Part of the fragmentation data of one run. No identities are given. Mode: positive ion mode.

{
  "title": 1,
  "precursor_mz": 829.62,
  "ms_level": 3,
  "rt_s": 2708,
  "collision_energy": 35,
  "MZ": [638.414,762.201],
  "RelativeIntensity": [3,100]
}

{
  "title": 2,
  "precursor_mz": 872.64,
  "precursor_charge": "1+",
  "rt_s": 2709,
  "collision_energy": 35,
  "MZ": [615.635,730.930,750.982,751.877,752.759,754.325,761.758,778.696,786.325,793.644,802.651,806.632,822.763,825.622,829.752,831.790,835.157,836.139],
  "RelativeIntensity": [15,16,40,30,20,51,20,16,49,37,24,19,18,31,17,22,100,69]
}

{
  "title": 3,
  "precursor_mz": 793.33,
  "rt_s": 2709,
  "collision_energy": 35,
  "MZ": [454.301,571.979,664.720,670.316,710.451,711.252,730.555,736.771,750.693,752.075,753.801,754.545,757.013,760.201,762.121,765.293,775.721,784.585],
  "RelativeIntensity": [21,22,27,39,100,23,30,40,51,40,94,23,42,23,23,26,23,28]
}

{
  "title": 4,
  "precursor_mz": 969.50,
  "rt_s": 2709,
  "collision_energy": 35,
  "MZ": [638.425,737.085,750.918,754.498,762.214,818.271,825.258,828.213,829.905,884.592,893.368,894.154,909.855,935.346,938.265,942.198,951.137,954.851],
  "RelativeIntensity": [17,49,32,28,26,16,23,24,49,24,100,17,32,23,44,72,18,57]
}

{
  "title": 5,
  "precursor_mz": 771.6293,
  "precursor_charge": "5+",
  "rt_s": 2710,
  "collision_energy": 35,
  "MZ": [717.155,724.043,727.374,748.766,756.797,827.593,863.436,884.225,908.996,909.959,965.148,998.211,1021.809,1103.232,1860.263,1977.391,1987.173,1998.435],
  "RelativeIntensity": [10,31,26,91,100,18,11,15,46,10,22,30,46,14,11,21,29,15]
}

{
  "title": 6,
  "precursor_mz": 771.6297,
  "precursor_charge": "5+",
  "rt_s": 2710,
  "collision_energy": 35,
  "MZ": [724.142,727.376,748.969,751.326,756.831,792.429,827.557,863.414,884.482,909.128,916.261,965.074,998.300,1022.012,1103.555,1915.775,1926.327,1995.634],
  "RelativeIntensity": [29,12,100,6,66,7,10,9,7,45,12,17,39,45,9,8,13,8]
}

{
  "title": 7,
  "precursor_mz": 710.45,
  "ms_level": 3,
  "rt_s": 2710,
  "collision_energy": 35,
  "MZ": [567.227,582.703,585.544,586.750,597.069,646.259,654.126,661.178,663.224,680.892,697.060],
  "RelativeIntensity": [7,28,8,26,19,46,100,13,7,31,33]
}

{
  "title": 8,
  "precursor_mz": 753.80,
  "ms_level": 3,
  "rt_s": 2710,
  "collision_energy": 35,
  "MZ": [567.046,588.066],
  "RelativeIntensity": [100,39]
}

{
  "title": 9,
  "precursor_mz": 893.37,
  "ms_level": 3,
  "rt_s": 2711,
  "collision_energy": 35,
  "MZ": [296.411,736.365],
  "RelativeIntensity": [44,100]
}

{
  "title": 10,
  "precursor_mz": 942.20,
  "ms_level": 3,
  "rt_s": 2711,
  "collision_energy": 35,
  "MZ": [337.874,526.745,756.039,917.325],
  "RelativeIntensity": [20,17,83,100]
}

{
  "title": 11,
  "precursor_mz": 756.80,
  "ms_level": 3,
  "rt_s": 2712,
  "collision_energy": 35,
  "MZ": [295.349,316.083,542.544,570.657,583.319,620.798,641.615,647.184,650.498,658.684,695.801,717.460,722.592,727.052,728.453],
  "RelativeIntensity": [17,12,15,27,25,48,16,37,32,59,4,78,13,81,100]
}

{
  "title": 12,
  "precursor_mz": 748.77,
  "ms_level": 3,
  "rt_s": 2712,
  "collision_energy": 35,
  "MZ": [423.260,550.225,558.569,650.604,676.067,678.234,680.415,687.276,688.189,714.177,716.987,724.248,725.057,737.865],
  "RelativeIntensity": [3,15,9,86,22,5,12,11,11,22,100,41,2,14]
}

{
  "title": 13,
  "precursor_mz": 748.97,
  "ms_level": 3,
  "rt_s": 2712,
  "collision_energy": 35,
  "MZ": [365.255,536.635,551.471,626.400,639.200,646.464,650.682,659.091,687.345,688.040,717.143,719.928,721.153,722.592,724.018,725.091,733.619,737.913],
  "RelativeIntensity": [4,5,6,3,11,17,100,14,26,20,15,6,10,14,68,11,14,10]
}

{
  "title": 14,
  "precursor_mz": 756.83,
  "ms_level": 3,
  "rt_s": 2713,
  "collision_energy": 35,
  "MZ": [326.406,444.350,471.207,473.144,542.372,641.499,650.611,656.521,662.679,680.251,680.971,717.618,718.616,723.676,724.352,727.418,731.319,751.534],
  "RelativeIntensity": [17,14,20,17,12,46,11,18,69,44,9,58,14,80,99,100,17,10]
}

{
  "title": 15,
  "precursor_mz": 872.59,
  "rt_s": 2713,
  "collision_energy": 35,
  "MZ": [502.275,567.952,610.491,615.521,726.136,727.327,751.371,762.144,769.697,786.309,805.707,818.589,826.228,827.785,829.431,830.214,837.321,847.757],
  "RelativeIntensity": [36,28,46,32,27,59,62,46,55,94,100,58,62,38,76,89,56,60]
}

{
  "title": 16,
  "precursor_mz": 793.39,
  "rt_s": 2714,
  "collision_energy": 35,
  "MZ": [432.944,660.297,670.089,679.161,701.918,710.392,721.791,751.068,751.777,752.409,753.832,756.592,757.409,758.190,761.782,769.721,772.208,775.562],
  "RelativeIntensity": [19,24,15,17,15,25,15,17,20,30,100,43,23,23,27,30,39,32]
}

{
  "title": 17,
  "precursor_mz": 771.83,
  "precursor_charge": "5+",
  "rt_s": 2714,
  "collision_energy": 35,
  "MZ": [717.077,724.011,727.256,748.747,756.728,757.649,792.482,863.601,867.075,908.934,916.047,965.188,998.184,1021.856,1103.200,1860.030,1952.446,1996.480],
  "RelativeIntensity": [10,25,26,100,81,13,13,7,11,55,11,29,37,43,13,17,13,11]
}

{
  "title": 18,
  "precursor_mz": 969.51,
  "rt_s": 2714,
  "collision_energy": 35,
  "MZ": [610.486,670.181,728.232,737.503,746.097,751.103,774.555,809.545,829.853,893.147,896.328,900.033,914.566,937.121,938.101,942.136,950.748,960.045],
  "RelativeIntensity": [17,22,14,22,14,38,12,13,39,24,12,14,15,14,23,100,13,21]
}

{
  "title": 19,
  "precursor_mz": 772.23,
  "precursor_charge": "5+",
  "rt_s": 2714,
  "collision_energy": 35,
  "MZ": [717.284,724.386,727.547,748.967,756.913,792.549,827.799,909.119,916.101,965.216,998.122,998.742,1021.635,1022.243,1103.351,1885.807,1996.140,1998.567],
  "RelativeIntensity": [8,29,25,100,73,9,9,44,11,22,18,13,11,45,9,11,23,12]
}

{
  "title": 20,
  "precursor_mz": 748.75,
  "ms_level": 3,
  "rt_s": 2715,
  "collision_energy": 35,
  "MZ": [362.287,423.492,687.250,717.122],
  "RelativeIntensity": [8,5,100,37]
}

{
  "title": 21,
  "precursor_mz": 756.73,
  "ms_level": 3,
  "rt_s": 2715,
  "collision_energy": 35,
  "MZ": [212.742,443.516,471.435,570.385,620.489,641.550,687.626,708.025,717.619,721.486,723.919,724.816,727.454,740.717],
  "RelativeIntensity": [9,11,3,17,31,10,8,16,12,4,58,23,100,5]
}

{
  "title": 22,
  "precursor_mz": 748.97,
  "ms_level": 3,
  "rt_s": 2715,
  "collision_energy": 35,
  "MZ": [650.552,658.587,662.872,687.324,689.911,701.299,708.319,709.784,713.013,713.848,717.224,719.145,724.201,724.843,726.754,734.198,737.613,739.981],
  "RelativeIntensity": [65,13,14,43,6,13,8,25,14,7,82,8,100,14,8,8,14,8]
}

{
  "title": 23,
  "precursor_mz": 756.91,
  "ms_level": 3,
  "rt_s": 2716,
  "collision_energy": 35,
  "MZ": [325.940,385.954,471.274,641.424,701.625,704.306,707.694,713.234,717.641,718.299,724.206,725.160,727.574,728.206,728.976,734.368,740.420,741.893],
  "RelativeIntensity": [4,3,8,15,12,37,15,7,13,12,100,5,58,8,15,7,5,20]
}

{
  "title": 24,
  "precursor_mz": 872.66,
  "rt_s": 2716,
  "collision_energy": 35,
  "MZ": [743.188,751.015,754.259,757.903,761.733,762.646,764.823,786.111,805.690,822.065,822.896,825.064,828.226,829.677,830.307,835.649,855.344,857.675],
  "RelativeIntensity": [21,55,25,43,33,18,24,33,23,21,30,46,26,100,22,27,37,19]
}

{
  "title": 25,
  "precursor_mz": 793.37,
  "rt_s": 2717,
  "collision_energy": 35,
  "MZ": [562.405,670.574,688.780,693.766,710.893,730.502,733.401,734.461,750.708,753.770,757.142,762.396,767.263,769.790,772.365,773.693,779.152,779.934],
  "RelativeIntensity": [15,13,33,15,30,18,16,14,11,44,44,31,48,23,100,22,16,13]
}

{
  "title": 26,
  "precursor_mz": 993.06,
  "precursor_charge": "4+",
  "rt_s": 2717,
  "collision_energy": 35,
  "MZ": [635.405,653.364,761.976,843.140,893.322,938.302,1032.600,1105.849,1106.617,1142.378,1143.349,1191.955,1241.261,1339.434,1934.063,1940.609,1988.725,1991.180],
  "RelativeIntensity": [6,18,12,7,5,8,11,100,3,49,3,4,3,5,4,3,3,8]
}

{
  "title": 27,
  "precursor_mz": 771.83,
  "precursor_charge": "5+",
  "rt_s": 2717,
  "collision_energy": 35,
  "MZ": [716.835,727.207,729.865,748.870,756.715,908.910,965.232,998.193,1021.772,1898.923,1941.871,1945.767,1954.058,1966.936,1976.089,1985.593,1990.207,1992.210],
  "RelativeIntensity": [8,8,10,25,13,11,12,11,11,26,16,22,11,8,15,23,11,100]
}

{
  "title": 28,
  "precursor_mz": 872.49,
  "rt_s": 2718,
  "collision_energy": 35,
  "MZ": [655.881,670.540,676.546,750.859,753.503,786.294,794.390,795.522,804.285,806.337,822.697,825.159,829.549,835.181,847.609,857.457,860.753,863.646],
  "RelativeIntensity": [34,37,24,35,34,58,25,29,28,23,23,61,84,100,22,32,31,24]
}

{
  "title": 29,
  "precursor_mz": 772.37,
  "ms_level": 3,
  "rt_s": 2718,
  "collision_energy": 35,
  "MZ": [671.848],
  "RelativeIntensity": [100]
}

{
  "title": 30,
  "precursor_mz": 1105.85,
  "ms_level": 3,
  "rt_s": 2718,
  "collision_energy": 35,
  "MZ": [556.478,583.378,628.581,834.712,851.349,933.516,994.752,1001.511,1014.617,1015.841,1020.646,1032.562,1033.407,1056.940,1073.729,1088.539,1091.211,1093.494],
  "RelativeIntensity": [9,14,9,13,20,23,11,8,13,14,29,100,22,20,15,27,13,13]
}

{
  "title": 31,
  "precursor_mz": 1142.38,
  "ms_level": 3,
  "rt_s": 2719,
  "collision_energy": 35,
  "MZ": [446.269,583.390,698.529,809.483,842.360,851.079,955.162,985.204,1001.456,1012.508,1020.579,1021.182,1039.475,1040.195,1045.159,1069.218,1088.816,1124.367],
  "RelativeIntensity": [5,24,8,7,5,8,6,24,5,6,100,23,16,5,15,6,5,14]
}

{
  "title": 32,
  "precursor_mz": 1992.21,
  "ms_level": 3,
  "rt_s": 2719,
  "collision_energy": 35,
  "MZ": [1812.561,1916.513,1926.474,1934.943,1943.001,1947.716,1948.891,1953.262,1958.116,1964.358,1965.965,1967.492,1974.601,1975.813,1976.468,1978.057,1987.805,1990.282],
  "RelativeIntensity": [5,10,7,55,36,6,16,9,15,18,3,5,5,4,14,100,8,30]
}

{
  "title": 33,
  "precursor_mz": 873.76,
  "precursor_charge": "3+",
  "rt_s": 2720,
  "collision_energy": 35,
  "MZ": [761.912,829.333,830.322,835.728,942.425,983.229,1044.820,1102.450,1255.839,1726.567,1905.330,1938.422,1948.088,1972.294,1987.254,1990.706,1992.136,1997.801],
  "RelativeIntensity": [17,21,25,31,31,24,17,22,17,25,100,22,20,17,17,25,54,17]
}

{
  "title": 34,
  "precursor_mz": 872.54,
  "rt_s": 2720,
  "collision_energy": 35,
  "MZ": [400.388,473.774,565.327,615.505,627.054,628.301,700.286,741.115,760.737,772.165,775.619,787.003,789.648,822.508,834.483,842.312,846.514,854.599],
  "RelativeIntensity": [12,14,19,19,14,12,10,11,54,52,11,36,49,100,83,40,17,34]
}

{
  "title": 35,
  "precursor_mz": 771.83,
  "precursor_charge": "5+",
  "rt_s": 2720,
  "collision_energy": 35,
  "MZ": [717.157,724.266,727.209,748.840,749.905,756.694,792.493,908.859,965.068,998.175,1021.654,1922.165,1929.922,1956.423,1959.722,1976.088,1981.142,1995.234],
  "RelativeIntensity": [13,23,20,100,10,50,14,67,19,52,29,16,12,37,13,22,16,17]
}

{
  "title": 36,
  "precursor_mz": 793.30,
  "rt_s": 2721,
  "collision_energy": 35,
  "MZ": [442.787,596.694,638.502,690.078,710.597,730.390,737.212,741.623,743.846,750.704,753.877,755.495,757.257,761.930,762.647,765.582,771.866,780.547],
  "RelativeIntensity": [15,20,15,16,25,16,16,24,19,100,68,19,73,22,56,34,43,18]
}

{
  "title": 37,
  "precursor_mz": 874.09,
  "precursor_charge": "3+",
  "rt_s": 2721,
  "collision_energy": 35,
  "MZ": [415.380,791.232,848.008,860.305,885.266,1007.993,1093.536,1102.548,1807.848,1920.324,1941.098,1968.297,1981.999,1985.780,1992.117,1993.921,1995.463,1998.696],
  "RelativeIntensity": [9,3,6,4,4,4,4,100,9,3,11,7,15,21,4,3,6,13]
}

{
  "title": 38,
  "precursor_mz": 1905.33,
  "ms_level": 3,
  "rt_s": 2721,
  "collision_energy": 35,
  "MZ": [558.056,1621.997,1666.389,1672.434,1778.847,1794.627,1800.743,1828.427,1846.724,1847.411,1851.298,1864.413,1867.081,1880.708,1883.183,1886.894,1899.840,1902.574],
  "RelativeIntensity": [22,9,14,10,10,13,13,11,24,27,14,19,100,15,9,26,56,97]
}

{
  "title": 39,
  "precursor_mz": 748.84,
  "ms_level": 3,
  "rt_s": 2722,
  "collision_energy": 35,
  "MZ": [723.906],
  "RelativeIntensity": [100]
}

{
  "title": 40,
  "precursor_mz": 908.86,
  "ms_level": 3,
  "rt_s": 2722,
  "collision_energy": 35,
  "MZ": [640.971],
  "RelativeIntensity": [100]
}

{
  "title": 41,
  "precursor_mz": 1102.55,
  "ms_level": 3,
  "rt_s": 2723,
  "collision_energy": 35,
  "MZ": [476.106,537.323,601.587,678.655,902.573,911.517,923.023,940.511,951.028,963.544,981.317,986.053,1028.170,1066.341,1067.172,1075.599,1084.625,1088.644],
  "RelativeIntensity": [39,43,92,36,38,37,33,79,38,79,36,44,57,63,75,45,47,100]
}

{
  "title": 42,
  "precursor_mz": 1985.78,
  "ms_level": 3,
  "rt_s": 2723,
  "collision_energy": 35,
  "MZ": [1811.549,1837.730,1853.504,1878.050,1919.952,1923.604,1943.928,1950.687,1952.973,1954.343,1964.285,1965.290,1970.616,1973.115,1974.500,1976.225,1977.791,1981.464],
  "RelativeIntensity": [41,9,7,12,16,9,30,32,6,11,28,6,45,20,20,9,100,21]
}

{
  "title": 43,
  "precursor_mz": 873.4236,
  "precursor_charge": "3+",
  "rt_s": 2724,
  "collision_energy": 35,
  "MZ": [708.064,788.564,953.580,988.482,1102.609,1199.358,1893.112,1917.596,1945.597,1958.726,1972.450,1976.641,1979.607,1980.557,1987.507,1996.104,1998.825,1999.486],
  "RelativeIntensity": [4,7,7,4,21,4,10,4,12,6,4,4,13,14,16,12,10,100]
}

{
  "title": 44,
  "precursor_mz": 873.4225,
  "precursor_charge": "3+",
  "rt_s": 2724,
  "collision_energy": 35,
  "MZ": [415.352,861.788,1093.577,1094.260,1102.625,1207.734,1892.440,1894.805,1916.790,1924.829,1945.798,1986.315,1990.084,1993.736,1998.251],
  "RelativeIntensity": [8,3,6,3,100,3,2,2,7,4,3,3,3,5,24]
}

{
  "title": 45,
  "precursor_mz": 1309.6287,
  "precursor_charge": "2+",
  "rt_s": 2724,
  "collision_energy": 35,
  "MZ": [415.350,1085.048,1093.857,1102.492,1139.520,1198.832,1207.871,1275.583,1291.961,1479.677,1486.547,1689.815,1690.846,1870.986,1900.336,1900.984,1901.968,1921.482],
  "RelativeIntensity": [15,15,25,17,16,20,31,14,14,36,15,23,14,16,18,100,38,15]
}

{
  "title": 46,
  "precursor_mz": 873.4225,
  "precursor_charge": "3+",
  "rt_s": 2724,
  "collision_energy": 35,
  "MZ": [754.291,788.457,805.435,806.193,935.353,983.312,1102.563,1106.411,1955.936,1966.321,1968.475,1978.567,1982.523,1984.958,1990.356,1991.463,1993.996,1994.746],
  "RelativeIntensity": [28,44,25,26,33,30,25,33,39,46,34,83,80,29,100,25,53,82]
}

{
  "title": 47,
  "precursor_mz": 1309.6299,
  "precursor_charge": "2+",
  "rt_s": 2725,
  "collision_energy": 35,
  "MZ": [1093.635,1094.367,1102.897,1139.504,1189.827,1199.114,1207.928,1208.597,1292.116,1479.590,1480.700,1486.699,1557.693,1690.805,1900.909,1901.874,1902.980,1969.037],
  "RelativeIntensity": [12,15,29,13,12,20,34,16,27,14,27,18,13,31,58,100,21,21]
}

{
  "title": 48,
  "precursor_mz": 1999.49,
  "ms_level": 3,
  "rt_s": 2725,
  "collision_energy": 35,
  "MZ": [1913.035,1918.324,1929.047,1934.953,1939.130,1939.913,1949.181,1949.922,1951.114,1964.229,1973.562,1974.302,1979.612,1980.593,1984.036,1987.935,1993.184,1994.093],
  "RelativeIntensity": [5,5,8,100,18,7,6,23,62,32,12,11,8,9,14,7,11,5]
}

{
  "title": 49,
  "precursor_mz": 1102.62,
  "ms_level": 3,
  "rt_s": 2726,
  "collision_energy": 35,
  "MZ": [497.675,534.466,629.177,647.332,858.574,927.338,929.580,935.983,940.578,983.598,1005.605,1045.952,1068.255,1068.887,1069.698,1075.432,1080.753,1084.598],
  "RelativeIntensity": [17,14,15,31,42,17,14,17,14,14,15,41,18,21,13,21,15,100]
}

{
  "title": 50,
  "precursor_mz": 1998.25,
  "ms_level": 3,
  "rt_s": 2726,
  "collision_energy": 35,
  "MZ": [1853.251,1917.055,1921.415,1924.252,1928.081,1934.161,1944.869,1952.934,1965.234,1976.797,1979.646,1982.840,1985.815,1988.909,1991.463,1992.644,1994.696,1996.005],
  "RelativeIntensity": [37,27,32,29,31,32,59,55,39,65,33,100,81,29,86,28,34,65]
}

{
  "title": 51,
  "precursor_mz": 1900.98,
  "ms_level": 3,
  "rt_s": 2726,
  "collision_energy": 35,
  "MZ": [1118.311,1136.382,1275.778,1486.515,1489.242,1697.051,1753.506,1798.635,1827.937,1837.431,1860.461,1869.447,1871.860,1873.808,1883.030,1885.564,1889.102,1893.194],
  "RelativeIntensity": [17,44,13,19,15,18,16,45,17,44,30,14,13,13,14,18,100,47]
}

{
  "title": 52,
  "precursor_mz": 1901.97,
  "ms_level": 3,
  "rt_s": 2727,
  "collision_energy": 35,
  "MZ": [814.459,933.778,1154.401,1275.779,1356.009,1404.868,1437.906,1468.767,1486.515,1487.122,1689.679,1696.823,1817.297,1835.350,1869.192,1879.374,1882.711,1896.750],
  "RelativeIntensity": [23,29,21,37,25,22,22,46,100,42,38,83,70,40,40,26,82,27]
}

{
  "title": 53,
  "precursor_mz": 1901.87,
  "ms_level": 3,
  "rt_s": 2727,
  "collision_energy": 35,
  "MZ": [654.419,1209.473,1425.164,1479.595,1486.678,1620.976,1660.595,1672.133,1781.758,1824.769,1864.947,1871.289,1872.394,1882.865,1884.641,1885.868,1891.867,1898.806],
  "RelativeIntensity": [10,12,14,13,68,12,11,11,23,12,15,100,15,43,13,32,10,42]
}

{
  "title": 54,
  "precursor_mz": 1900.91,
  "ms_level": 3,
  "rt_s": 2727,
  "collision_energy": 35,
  "MZ": [1487.039,1717.301,1755.639,1761.502,1770.947,1832.957,1837.171,1853.708,1854.920,1866.151,1870.932,1879.501,1889.511,1891.203,1892.328,1894.005,1896.602,1897.278],
  "RelativeIntensity": [10,7,8,13,100,10,4,4,13,8,26,4,15,4,4,10,15,5]
}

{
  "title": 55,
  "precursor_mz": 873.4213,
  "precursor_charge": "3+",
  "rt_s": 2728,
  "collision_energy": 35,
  "MZ": [788.764,807.893,861.746,923.530,973.985,1094.109,1102.592,1822.909,1898.901,1904.892,1905.622,1907.292,1948.554,1964.611,1969.655,1979.747,1984.485,1986.194],
  "RelativeIntensity": [12,11,15,16,9,15,21,100,14,16,21,23,12,17,14,19,22,18]
}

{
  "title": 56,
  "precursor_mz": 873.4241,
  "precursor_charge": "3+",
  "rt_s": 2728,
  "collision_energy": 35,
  "MZ": [415.286,861.246,861.859,1093.642,1102.592,1207.626,1926.138,1961.913,1990.224,1991.946,1992.772,1997.299],
  "RelativeIntensity": [10,2,3,5,100,4,3,9,13,3,4,2]
}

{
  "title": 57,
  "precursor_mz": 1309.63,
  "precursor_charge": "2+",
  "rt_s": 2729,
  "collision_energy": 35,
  "MZ": [415.264,929.480,1007.629,1093.882,1102.781,1139.598,1207.810,1225.922,1275.598,1479.667,1480.701,1486.733,1689.793,1900.902,1901.927,1951.300,1976.937,1996.770],
  "RelativeIntensity": [14,13,14,31,39,17,37,14,13,25,15,13,27,100,48,20,20,29]
}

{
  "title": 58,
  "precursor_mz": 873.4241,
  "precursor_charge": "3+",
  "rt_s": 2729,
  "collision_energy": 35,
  "MZ": [788.809,854.734,1094.057,1793.680,1859.723,1890.701,1903.153,1918.083,1929.682,1951.664,1973.554,1984.908,1987.362,1989.205,1991.932,1992.578,1994.477,1999.844],
  "RelativeIntensity": [6,8,6,6,7,6,24,6,8,10,32,8,26,8,18,6,7,100]
}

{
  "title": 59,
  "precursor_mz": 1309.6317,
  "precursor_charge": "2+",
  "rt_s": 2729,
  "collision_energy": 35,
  "MZ": [1084.943,1093.802,1102.949,1199.375,1208.208,1292.192,1479.701,1480.799,1690.756,1884.905,1900.914,1901.916,1902.890,1981.781,1984.294,1987.466,1990.652,1996.178],
  "RelativeIntensity": [12,14,23,18,33,12,15,17,15,12,27,64,15,33,100,16,15,14]
}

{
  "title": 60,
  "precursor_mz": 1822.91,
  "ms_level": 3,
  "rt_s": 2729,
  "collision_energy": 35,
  "MZ": [1542.515,1768.441,1802.036,1819.083],
  "RelativeIntensity": [27,15,100,46]
}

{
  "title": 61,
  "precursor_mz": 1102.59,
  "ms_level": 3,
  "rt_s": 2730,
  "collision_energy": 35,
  "MZ": [803.248,982.978,1085.035],
  "RelativeIntensity": [25,100,44]
}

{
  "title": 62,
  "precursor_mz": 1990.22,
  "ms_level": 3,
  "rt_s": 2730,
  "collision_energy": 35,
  "MZ": [1714.553,1843.862,1871.691,1918.009,1937.284,1941.404,1942.835,1946.594,1947.856,1955.105,1964.696,1965.699,1967.495,1973.668,1975.905,1979.940,1985.227,1985.995],
  "RelativeIntensity": [4,5,7,3,9,3,35,8,100,23,3,16,8,32,20,11,5,22]
}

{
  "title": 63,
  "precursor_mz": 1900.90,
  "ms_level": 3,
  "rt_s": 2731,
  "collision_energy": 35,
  "MZ": [534.967,627.008,1441.440,1619.593,1799.533,1814.490,1824.209,1848.723,1862.752,1865.139,1867.380,1874.758,1879.100,1880.919,1883.633,1886.116,1889.442,1891.845],
  "RelativeIntensity": [29,45,28,24,17,36,52,100,19,27,18,22,59,16,40,23,16,15]
}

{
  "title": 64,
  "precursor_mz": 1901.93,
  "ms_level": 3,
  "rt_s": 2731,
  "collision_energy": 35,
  "MZ": [732.323,904.359,921.466,1002.458,1105.264,1310.316,1355.872,1442.364,1468.308,1486.779,1689.699,1696.816,1753.155,1777.139,1847.838,1870.079,1878.876,1879.685],
  "RelativeIntensity": [11,12,11,17,19,10,27,19,11,100,38,25,27,24,37,21,11,14]
}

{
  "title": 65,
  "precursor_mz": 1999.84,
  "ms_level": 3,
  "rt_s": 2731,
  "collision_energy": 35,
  "MZ": [1851.494,1910.040,1934.638,1944.568,1951.602,1969.556,1972.613,1974.462,1976.191,1977.646,1980.030,1986.059,1988.572,1989.617,1990.405,1992.506,1995.301,1999.853],
  "RelativeIntensity": [9,11,10,11,39,35,31,7,17,62,5,40,90,100,20,72,13,16]
}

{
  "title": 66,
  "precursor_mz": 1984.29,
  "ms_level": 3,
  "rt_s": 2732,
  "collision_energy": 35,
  "MZ": [1846.563,1900.426,1902.880,1914.875,1917.192,1928.125,1932.865,1944.680,1948.197,1951.544,1952.313,1953.345,1956.288,1965.400,1966.820,1968.359,1978.417,1979.889],
  "RelativeIntensity": [83,57,30,76,23,49,99,28,22,64,24,26,79,48,22,100,53,23]
}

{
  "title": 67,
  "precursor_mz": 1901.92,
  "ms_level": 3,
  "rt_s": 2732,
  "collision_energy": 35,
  "MZ": [942.698,1065.507,1257.876,1275.614,1468.829,1485.390,1486.419,1689.570,1696.941,1800.607,1840.958,1849.290,1854.242,1859.494,1861.781,1880.159,1883.525,1885.402],
  "RelativeIntensity": [4,4,3,7,5,3,12,10,5,14,3,5,6,3,9,81,17,100]
}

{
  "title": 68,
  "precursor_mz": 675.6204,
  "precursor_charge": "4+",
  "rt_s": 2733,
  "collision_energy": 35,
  "MZ": [401.451,606.187,617.589,642.469,643.271,644.450,729.565,767.194,771.542,805.158,850.487,857.247,908.805,917.038,925.870,926.665,965.691,1932.250],
  "RelativeIntensity": [12,12,8,12,100,11,13,9,12,16,9,54,28,8,53,8,16,8]
}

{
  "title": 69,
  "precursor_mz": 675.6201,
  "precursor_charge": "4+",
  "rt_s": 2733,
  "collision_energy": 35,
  "MZ": [401.439,425.962,606.190,642.458,643.346,729.623,767.405,771.605,805.125,850.516,857.168,857.914,908.543,909.296,925.637,926.294,965.444,1093.807],
  "RelativeIntensity": [10,9,13,12,100,18,20,12,10,9,59,12,12,15,32,30,17,9]
}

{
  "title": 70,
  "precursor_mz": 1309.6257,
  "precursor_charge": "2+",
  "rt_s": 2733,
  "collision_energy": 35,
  "MZ": [1094.083,1102.805,1190.025,1198.890,1208.177,1292.097,1480.194,1689.957,1900.939,1901.959,1906.162,1940.908,1951.176,1972.069,1980.868,1983.873,1989.089,1992.243],
  "RelativeIntensity": [32,16,14,17,14,31,20,21,68,29,23,18,100,20,18,26,63,47]
}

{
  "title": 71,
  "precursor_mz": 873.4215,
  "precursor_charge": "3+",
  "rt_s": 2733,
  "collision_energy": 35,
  "MZ": [1872.839,1889.750,1891.466,1903.908,1932.473,1943.875,1948.165,1949.896,1951.514,1956.825,1958.086,1960.964,1962.682,1963.290,1968.959,1980.246,1992.586,1999.408],
  "RelativeIntensity": [7,8,7,28,10,31,11,13,100,30,10,16,8,12,9,11,8,11]
}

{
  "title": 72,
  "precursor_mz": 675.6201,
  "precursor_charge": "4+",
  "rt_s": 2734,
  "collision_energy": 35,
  "MZ": [606.183,642.994,643.935,729.790,767.289,771.651,804.848,857.220,908.862,925.945,965.303,975.383,1029.840,1886.923,1981.697,1986.724,1994.607,1996.175],
  "RelativeIntensity": [10,87,14,23,15,14,10,52,31,53,20,9,10,14,100,10,31,11]
}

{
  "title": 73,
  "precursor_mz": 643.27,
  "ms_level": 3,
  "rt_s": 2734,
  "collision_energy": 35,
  "MZ": [245.271,309.750,376.481,411.762,416.975,426.182,467.460,484.004,511.379,512.342,531.118,549.515,573.206,573.831,607.119,624.420,625.516,627.859],
  "RelativeIntensity": [13,11,23,18,27,51,16,18,33,11,15,19,15,11,21,100,72,15]
}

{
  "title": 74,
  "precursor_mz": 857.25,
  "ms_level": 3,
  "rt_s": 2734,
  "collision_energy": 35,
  "MZ": [344.074,473.394,507.403,605.376,640.215,704.242,751.584,752.340,767.583,798.683,811.959,813.360,817.456,840.683,842.020,842.670,845.334,847.630],
  "RelativeIntensity": [5,5,4,6,4,6,100,11,29,25,15,14,8,7,9,4,5,16]
}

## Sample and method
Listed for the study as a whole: food metagenome, blank sample
Mass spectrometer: LTQ-FT (Thermo Fisher Scientific)
Sample: organism: food metagenome; food: Liquid milk
Title: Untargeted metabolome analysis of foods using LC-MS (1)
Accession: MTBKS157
